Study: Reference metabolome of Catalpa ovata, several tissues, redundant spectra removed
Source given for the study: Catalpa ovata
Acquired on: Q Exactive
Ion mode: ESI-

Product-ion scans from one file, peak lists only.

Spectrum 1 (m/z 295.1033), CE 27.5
295.1034 100
161.0443 5
133.0496 6
119.0337 23
113.0232 16
101.0232 31
89.0231 46
85.0282 8
83.0125 4
73.0283 4
72.9920 4
71.0125 40
59.0125 69
58.0047 3

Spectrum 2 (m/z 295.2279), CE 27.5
295.2278 100
278.2197 4
277.2172 55
225.1489 5
195.1383 6
161.0446 2
158.0893 3
157.0861 71
133.0494 2
113.0963 3
101.0233 3
89.0234 2
71.0126 5
59.0124 12

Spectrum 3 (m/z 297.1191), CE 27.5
297.1182 33
237.0974 10
179.0558 12
161.0447 16
135.0650 14
119.0340 16
113.0234 15
101.0233 31
89.0232 40
85.0283 10
79.0175 4
73.0282 7
71.0125 46
59.0125 100

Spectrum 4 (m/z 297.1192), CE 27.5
297.1182 45
237.0972 7
179.0555 16
161.0444 19
135.0652 25
135.0442 16
119.0339 33
113.0234 25
101.0232 43
89.0231 67
85.0283 13
73.0281 8
71.0125 61
59.0125 100

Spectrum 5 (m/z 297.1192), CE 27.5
297.1182 45
237.0972 7
179.0555 16
161.0444 19
135.0652 25
135.0442 16
119.0339 33
113.0234 25
101.0232 43
89.0231 67
85.0283 13
73.0281 8
71.0125 61
59.0125 100

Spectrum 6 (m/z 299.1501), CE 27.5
299.1486 54
269.0442 3
226.1148 4
225.1128 52
208.1055 6
207.1021 100
181.1231 6
163.1120 17
145.0285 7
142.0255 3
110.0358 3
109.0648 14
97.0283 10
59.0125 7

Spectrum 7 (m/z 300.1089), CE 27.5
300.1087 14
180.0658 5
167.0579 2
139.0588 3
138.0551 100
123.0316 6
68.0129 2

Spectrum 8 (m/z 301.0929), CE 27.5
140.0423 4
139.0391 100
121.0283 8
93.0333 6

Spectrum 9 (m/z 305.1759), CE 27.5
305.1758 100
288.1685 6
287.1653 73
249.1496 13
243.1749 9
205.1594 10
189.1278 12
165.0910 10
135.0805 15
121.0648 5
109.0650 14
95.0491 18
71.0489 34
59.0124 6

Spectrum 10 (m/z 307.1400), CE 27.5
307.1398 100
145.0861 75
127.0753 4
119.0338 8
113.0232 10
101.0232 19
99.0803 26
89.0232 22
85.0282 7
83.0125 3
73.0282 3
72.9918 3
71.0125 29
59.0125 45

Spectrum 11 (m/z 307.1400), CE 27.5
307.1396 100
145.0861 67
127.0753 6
119.0339 9
113.0233 10
101.0232 19
99.0804 23
89.0231 22
85.0281 8
83.0124 4
80.9638 5
72.9916 4
71.0125 28
59.0125 48

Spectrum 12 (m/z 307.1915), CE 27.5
307.1904 50
289.1811 100
245.1911 50
225.1127 14
209.1174 35
207.1026 13
191.1433 25
185.1183 23
163.1120 14
137.0962 12
125.0961 23
123.0440 10
97.0647 13
59.0125 9

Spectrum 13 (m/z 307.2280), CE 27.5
307.2278 100
101.0231 1
98.9036 1
71.0124 1
59.0125 1

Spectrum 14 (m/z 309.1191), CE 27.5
309.1192 100
147.0650 9
129.0548 8
119.0339 12
113.0233 15
101.0232 21
89.0231 31
85.0283 8
83.0126 3
75.0074 4
73.0280 3
72.9917 4
71.0125 39
59.0125 68

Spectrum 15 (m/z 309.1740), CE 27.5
309.1740 100
122.9747 2
96.9589 83
95.9511 2
79.9560 9

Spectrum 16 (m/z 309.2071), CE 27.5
309.2071 40
291.1964 17
263.2018 9
227.1282 3
211.1325 10
199.1332 4
198.1210 4
197.1176 100
169.1225 9
151.1121 2
111.0804 30
69.0333 2

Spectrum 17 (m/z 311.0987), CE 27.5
281.0457 12
253.0511 13
191.0560 19
150.0320 14
149.0445 38
131.0340 16
113.0232 27
101.0233 17
99.0076 100
89.0232 75
85.0285 15
73.0281 31
71.0124 39
59.0125 71

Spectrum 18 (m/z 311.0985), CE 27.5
311.1011 13
191.0551 19
161.0448 12
149.0444 30
131.0342 11
113.0229 21
101.0230 14
99.0076 100
89.0232 78
85.0283 10
73.0281 32
71.0126 42
71.0083 19
59.0126 83

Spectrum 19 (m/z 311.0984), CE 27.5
191.0553 30
161.0448 15
149.0443 44
131.0337 17
113.0234 26
101.0234 17
99.0076 100
95.0129 4
89.0232 70
85.0284 10
73.0282 41
71.0125 42
71.0089 5
59.0125 80

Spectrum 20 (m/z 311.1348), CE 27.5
251.1139 15
161.0447 10
113.0232 5
101.0233 8
85.0282 3
73.0281 3
71.0126 9
59.0125 100

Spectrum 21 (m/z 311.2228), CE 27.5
311.2227 100
294.2164 3
293.2122 30
275.2007 3
211.1338 6
201.1126 4
199.1328 3
185.1177 5
171.1018 49
139.1118 25
127.1117 3
113.0960 5
59.0125 16
57.0332 3

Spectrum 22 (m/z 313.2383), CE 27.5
313.2386 15
272.2314 4
271.2278 41
253.2175 6
59.0125 100

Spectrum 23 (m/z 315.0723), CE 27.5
315.0722 67
153.0184 31
152.0106 77
123.0071 2
109.0286 30
108.0206 100
101.0233 3
95.0130 2
85.0282 3
71.0126 3
69.8854 5

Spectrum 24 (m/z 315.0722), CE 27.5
315.0721 100
165.0183 2
154.0211 2
153.0183 40
152.0105 71
151.0395 2
109.0285 32
108.0205 75
95.0127 2
85.0281 3
71.0125 3

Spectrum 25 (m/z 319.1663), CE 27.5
319.1662 100
275.1765 8
233.1656 40
171.1131 62
164.0709 74
154.0865 13
153.1021 4
147.0442 29
129.1023 84
118.0652 3
112.0754 5
91.0540 11
72.0078 6
58.0285 10

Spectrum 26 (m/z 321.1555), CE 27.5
321.1555 100
159.1014 6
141.0910 17
119.0339 28
113.0232 21
101.0233 38
95.0125 4
89.0232 45
87.0076 3
85.0282 12
72.9918 6
71.0125 51
59.0125 80
58.0046 4

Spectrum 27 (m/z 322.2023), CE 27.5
322.2023 32
131.0898 3
130.0864 100
128.1071 7

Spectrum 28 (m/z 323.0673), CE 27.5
280.0807 8
279.0775 100
264.0540 33
261.0671 11
251.0824 11
251.0459 85
223.0502 16
195.0554 12
168.0447 22
161.0341 12
160.0396 21
145.0396 15
144.0445 28
59.0125 13

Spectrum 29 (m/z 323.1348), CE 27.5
323.1347 95
179.0551 5
161.0446 3
119.0339 31
113.0234 21
101.0232 38
95.0127 5
89.0232 62
85.0282 11
83.0126 3
72.9918 5
71.0125 57
59.0125 100
58.0047 5

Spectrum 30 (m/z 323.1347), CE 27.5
323.1339 4
263.1137 3
161.0437 3
113.0233 5
101.0232 6
89.0232 4
85.0283 3
71.0124 7
70.9886 3
59.0125 100

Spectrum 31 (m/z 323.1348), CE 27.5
323.1347 75
179.0553 4
161.0448 3
131.0341 2
119.0339 26
113.0233 21
101.0232 33
95.0126 4
89.0232 52
85.0283 13
72.9918 5
71.0125 58
59.0125 100
58.0046 4

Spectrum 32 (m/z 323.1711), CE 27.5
263.1510 2
71.0127 4
59.0125 100

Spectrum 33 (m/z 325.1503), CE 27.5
265.1292 5
163.0609 3
119.0493 3
101.0232 5
89.0235 2
73.0281 3
71.0861 3
71.0125 7
59.0125 100

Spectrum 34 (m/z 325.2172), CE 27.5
325.2174 100
183.0114 22
164.1158 6
163.1120 99
150.0999 5
149.0962 90
59.0125 8

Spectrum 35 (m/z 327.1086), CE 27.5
327.1082 44
165.0546 17
148.0474 6
147.0442 100
119.0489 5
119.0338 6
113.0235 10
101.0232 16
89.0232 18
85.0284 5
72.9920 5
71.0126 23
59.0125 38
58.0046 2

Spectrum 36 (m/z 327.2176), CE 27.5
327.2176 100
309.2061 4
291.1959 3
229.1450 2
211.1335 5
201.1123 3
199.1335 9
198.1206 3
197.1177 43
171.1019 9
169.1225 6
111.0804 9
97.0647 3
59.0125 7

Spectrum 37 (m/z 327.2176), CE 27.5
327.2175 100
291.1964 3
239.1284 2
229.1442 12
221.1170 3
211.1333 18
209.1177 2
183.1385 4
171.1018 21
137.0961 2
127.1115 1
97.0647 4
85.0282 9
57.0332 2

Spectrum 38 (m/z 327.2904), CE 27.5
327.2903 62
185.0071 2
59.0125 100

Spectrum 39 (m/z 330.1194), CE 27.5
330.1194 36
313.1125 5
312.1088 73
194.0824 7
176.0701 9
152.0705 11
150.0550 100
136.0760 18
134.0600 5
122.0599 30
101.0233 5
87.0074 17
71.0126 7
59.0124 8

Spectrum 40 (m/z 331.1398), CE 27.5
331.1397 91
151.0754 20
119.0339 27
113.0232 27
101.0232 52
95.0127 5
89.0232 57
85.0282 18
83.0125 6
73.0283 8
72.9918 8
71.0125 72
59.0125 100
58.0046 5

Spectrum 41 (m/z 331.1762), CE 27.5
331.1761 6
161.0446 21
119.0338 24
113.0233 38
101.0232 66
99.0076 7
95.0128 7
89.0231 55
85.0282 33
83.0125 11
73.0282 21
71.0125 100
59.0125 79
55.0176 7

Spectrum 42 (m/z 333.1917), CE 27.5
333.1920 39
161.0447 45
159.0289 11
113.0234 40
101.0232 100
99.0075 20
95.0127 7
89.0231 9
85.0282 55
83.0126 17
73.0282 35
71.0125 94
59.0125 52
55.0176 10

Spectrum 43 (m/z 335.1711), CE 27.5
335.1710 100
173.1176 48
161.0444 30
119.0336 26
113.0235 36
107.0854 9
101.0232 94
89.0232 58
85.0282 33
83.0124 9
73.0280 20
72.9920 9
71.0125 89
59.0125 79

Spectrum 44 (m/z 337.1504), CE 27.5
337.1479 3
277.1281 4
175.0386 3
161.0452 4
113.0232 5
101.0231 5
89.0232 5
87.0076 2
85.0281 5
83.0121 3
78.0181 2
73.0281 3
71.0125 9
59.0125 100

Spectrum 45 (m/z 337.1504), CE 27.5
337.1504 100
179.0553 5
119.0338 22
113.0232 16
101.0232 27
95.0127 4
89.0232 43
85.0282 11
83.0125 3
75.0074 4
72.9918 5
71.0125 42
59.0125 74
58.0046 3

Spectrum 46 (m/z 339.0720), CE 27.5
339.0713 6
178.0218 5
177.0185 100
133.0286 7
105.0333 4

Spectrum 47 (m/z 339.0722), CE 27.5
339.0717 16
178.0216 5
177.0185 100
176.0108 12
133.0286 2
121.0284 2
59.0125 7

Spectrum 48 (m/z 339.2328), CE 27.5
339.2327 73
164.1152 5
163.1120 100

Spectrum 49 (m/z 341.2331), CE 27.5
341.2329 100
243.1597 7
225.1490 16
211.1326 3
193.1228 12
171.1017 28
125.0961 3
99.0440 4
97.0647 7
97.0282 4
89.0230 3
84.0203 9
71.0125 3
59.0125 4

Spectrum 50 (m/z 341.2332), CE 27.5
341.2331 100
243.1598 11
225.1492 27
211.1335 3
193.1227 17
179.0551 3
171.1017 7
119.0338 3
113.0233 2
97.0647 12
89.0232 8
71.0125 6
69.0332 2
59.0125 10

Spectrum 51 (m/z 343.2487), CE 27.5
343.2488 100
293.2114 2
243.1600 6
225.1492 18
211.1339 3
193.1227 12
171.1018 21
137.0960 2
125.0960 2
121.1010 3
99.0803 8
83.0489 2
71.0125 2
59.0125 4

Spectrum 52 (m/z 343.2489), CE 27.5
343.2487 100
293.2119 2
243.1598 5
225.1491 16
211.1332 2
193.1227 12
171.1018 31
137.0957 2
125.0963 2
121.1010 3
107.0127 2
99.0804 8
71.0124 2
59.0125 5

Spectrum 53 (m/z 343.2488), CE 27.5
343.2489 100
293.2121 2
211.1335 2
172.1048 2
171.1019 70
139.1116 2
137.0963 2
127.1116 2
121.1012 10
121.0282 1
107.0126 1
89.0233 2
71.0125 3
59.0125 6

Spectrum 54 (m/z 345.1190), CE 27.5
183.0669 5
165.0549 100
137.0598 3
121.0648 59
119.0496 3
119.0342 10
113.0232 10
106.0412 4
101.0234 14
89.0233 22
85.0284 5
72.9921 3
71.0125 31
59.0125 51

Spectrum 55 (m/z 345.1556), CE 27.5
345.1554 100
165.0914 10
119.0339 14
113.0234 19
101.0233 35
99.0075 4
95.0124 5
89.0232 31
85.0283 16
83.0126 5
73.0282 8
72.9918 6
71.0126 49
59.0125 48

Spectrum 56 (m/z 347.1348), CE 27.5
179.0551 16
161.0448 8
143.0341 8
119.0339 45
113.0232 32
101.0234 35
89.0232 100
85.0282 13
73.0282 5
72.9919 7
71.0824 8
71.0126 90
59.0125 94
58.0047 6

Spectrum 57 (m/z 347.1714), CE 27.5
347.1714 100
185.1171 5
161.0447 7
119.0339 4
113.0233 12
101.0233 31
99.0074 5
89.0232 10
85.0282 18
83.0124 7
73.0283 15
71.0125 34
59.0125 37
55.0176 5

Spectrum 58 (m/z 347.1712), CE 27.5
347.1709 72
179.0548 4
167.1069 45
119.0339 30
113.0233 23
101.0232 42
95.0128 5
89.0232 59
85.0282 13
83.0125 4
72.9919 6
71.0125 61
59.0125 100
58.0047 6

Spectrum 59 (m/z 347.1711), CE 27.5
347.1709 100
185.1174 3
161.0444 2
113.0233 9
101.0232 29
99.0075 5
89.0232 7
85.9995 2
85.0282 14
83.0126 7
73.0282 9
71.0125 28
59.0125 28
55.0175 4

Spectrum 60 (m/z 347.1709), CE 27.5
347.1709 100
197.1173 3
185.1174 6
169.1226 4
167.1067 15
119.0338 10
113.0233 11
101.0232 19
89.0232 25
85.0282 5
73.0281 3
72.9918 3
71.0125 32
59.0125 52

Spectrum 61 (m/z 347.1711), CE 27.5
347.1710 100
185.1172 4
161.0448 4
113.0233 10
101.0232 27
99.0075 4
95.0125 2
89.0233 3
85.0282 16
83.0125 9
73.0282 13
71.0125 29
59.0125 21
55.0176 4

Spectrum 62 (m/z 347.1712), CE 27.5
347.1712 100
185.1171 5
161.0449 5
113.0233 12
101.0232 38
99.0075 5
89.0232 8
85.0282 20
83.0126 9
73.0282 12
72.9917 4
71.0125 32
59.0125 29
55.0177 4

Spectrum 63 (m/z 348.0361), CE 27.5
287.0224 12
285.0403 100
166.0428 12
133.0280 17
114.0231 11
113.0223 14
101.0235 13
71.0124 18
61.9869 21
59.0125 88

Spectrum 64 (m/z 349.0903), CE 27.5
349.0894 29
313.1136 100
179.0554 12
151.0601 11
119.0337 11
113.0234 12
111.0078 9
101.0230 19
99.0075 11
89.0231 29
87.0074 18
72.9920 12
71.0124 35
59.0125 38

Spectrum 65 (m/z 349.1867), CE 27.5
101.0233 3
85.0284 2
71.0126 3
59.0125 100

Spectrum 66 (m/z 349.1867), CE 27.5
349.1868 19
179.0552 14
161.0447 9
143.0339 6
119.0338 19
113.0233 22
101.0232 36
95.0127 5
89.0232 55
85.0282 18
73.0282 7
71.0125 70
59.0125 100
58.0046 5

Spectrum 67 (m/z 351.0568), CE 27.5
351.0568 100
193.0346 38
175.0240 16
113.0233 58
103.0024 12
101.0232 11
99.0076 19
89.0232 10
87.0076 10
85.0282 38
75.0074 19
72.9918 34
71.0126 56
59.0125 35

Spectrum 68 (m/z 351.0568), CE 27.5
351.0569 100
193.0347 38
175.0241 14
113.0233 68
103.0026 12
101.0234 10
99.0076 18
95.0128 10
87.0075 13
85.0282 51
75.0075 23
72.9918 38
71.0125 59
59.0125 37

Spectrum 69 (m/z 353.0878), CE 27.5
353.0909 52
293.0668 50
251.0561 54
249.0768 50
235.0612 50
221.0818 56
219.0658 85
217.0864 98
188.0473 58
177.0550 100
173.0601 60
162.0312 54
99.0075 68
71.0125 46

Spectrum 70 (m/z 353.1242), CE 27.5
150.0632 4
149.0598 100
148.0520 2

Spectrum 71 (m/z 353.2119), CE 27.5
353.2119 100
178.0944 4
177.0912 73
164.1152 6
163.1119 95

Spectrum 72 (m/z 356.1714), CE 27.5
288.1004 9
283.9541 9
121.0283 30
78.1110 9
61.9870 100
59.0124 12

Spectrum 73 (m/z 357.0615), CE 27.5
357.0615 30
313.0716 8
225.0554 7
181.0650 6
122.0317 4
121.0284 100

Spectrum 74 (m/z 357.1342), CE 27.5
357.1342 20
342.1108 4
152.0425 4
151.0391 100
137.0224 3
136.0156 72
122.0365 3
121.0284 8

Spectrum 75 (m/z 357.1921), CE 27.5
223.1335 4
121.0285 10
59.0126 100

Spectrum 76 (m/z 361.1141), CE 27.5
361.1137 100
199.0604 22
181.0500 34
169.0499 15
151.0393 18
135.0444 14
119.0341 17
113.0235 19
101.0233 21
97.0282 17
89.0232 24
85.0282 24
71.0126 42
59.0125 47

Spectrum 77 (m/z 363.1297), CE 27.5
363.1295 33
183.0655 100
179.0553 11
165.0548 22
139.0391 17
127.0390 81
119.0339 20
113.0234 18
101.0233 19
97.0283 16
89.0232 47
85.0282 20
71.0125 38
59.0125 43

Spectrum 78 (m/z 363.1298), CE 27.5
201.0762 22
183.0652 14
179.0556 15
165.0546 14
157.0495 10
137.0598 15
119.0340 22
113.0232 23
111.0440 17
101.0233 25
89.0232 60
85.0282 83
71.0125 79
59.0125 100

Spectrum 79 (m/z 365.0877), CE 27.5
365.0876 50
275.0555 2
213.0556 3
203.0316 9
202.0265 100
201.0552 3
159.0443 6
158.0364 13
59.0125 6

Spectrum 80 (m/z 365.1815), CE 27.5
365.1814 100
347.1711 4
305.1605 4
161.0446 5
142.0651 3
113.0232 9
101.0232 17
99.0077 3
89.0232 5
85.0281 9
83.0125 4
73.0282 39
71.0125 19
59.0125 63

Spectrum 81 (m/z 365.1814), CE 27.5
365.1793 3
202.0269 3
179.0550 4
161.0447 3
143.0340 3
119.0339 9
113.0233 9
101.0233 11
89.0232 26
87.0074 2
85.0280 5
72.9919 2
71.0126 20
59.0125 100

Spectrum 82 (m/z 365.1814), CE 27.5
365.1814 97
203.1288 4
185.1179 5
179.0555 4
161.0446 4
119.0339 27
113.0233 20
101.0232 35
89.0232 55
85.0283 10
83.0127 4
72.9918 5
71.0125 49
59.0125 100

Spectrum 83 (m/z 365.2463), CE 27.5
221.2506 35
123.0464 33
103.0405 31
83.9675 36
59.0124 100

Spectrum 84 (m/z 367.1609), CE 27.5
367.1606 100
236.1211 4
235.1183 100
161.0446 16
145.0285 4
113.0234 18
101.0233 47
99.0076 11
89.0233 8
85.0282 22
83.0125 10
73.0282 24
71.0125 39
59.0125 30

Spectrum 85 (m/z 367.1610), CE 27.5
367.1605 16
236.1214 5
235.1183 100
161.0447 17
113.0233 21
101.0232 45
99.0074 8
89.0233 8
85.0282 23
83.0126 12
73.0282 19
71.0126 45
59.0125 37
55.0176 5

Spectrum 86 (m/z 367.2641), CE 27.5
367.2641 100
328.1682 2
295.1706 3
206.1624 4
205.1592 49
150.0990 5
149.0963 82
133.0647 8

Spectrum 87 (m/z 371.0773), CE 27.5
371.0770 13
179.0340 10
122.0318 3
121.0285 100

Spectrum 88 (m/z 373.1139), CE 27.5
373.1142 7
211.0608 29
193.0499 4
167.0706 21
149.0599 45
123.0442 100
121.0648 7
105.0334 8
101.0232 5
93.0333 9
89.0231 11
87.0076 5
71.0125 14
59.0125 25

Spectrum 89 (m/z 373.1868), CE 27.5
341.1147 3
152.0706 2
132.0445 3
113.0232 2
101.0232 4
85.0282 2
71.0125 5
59.0125 100

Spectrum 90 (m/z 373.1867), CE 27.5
373.1875 3
342.1175 3
341.1140 21
297.1241 7
152.0708 19
132.0445 17
122.0601 7
113.0234 3
101.0233 5
89.0231 2
85.0283 3
73.0281 3
71.0125 8
59.0125 100

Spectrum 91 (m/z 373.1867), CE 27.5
373.1875 3
342.1175 3
341.1140 21
297.1241 7
152.0708 19
132.0445 17
122.0601 7
113.0234 3
101.0233 5
89.0231 2
85.0283 3
73.0281 3
71.0125 8
59.0125 100
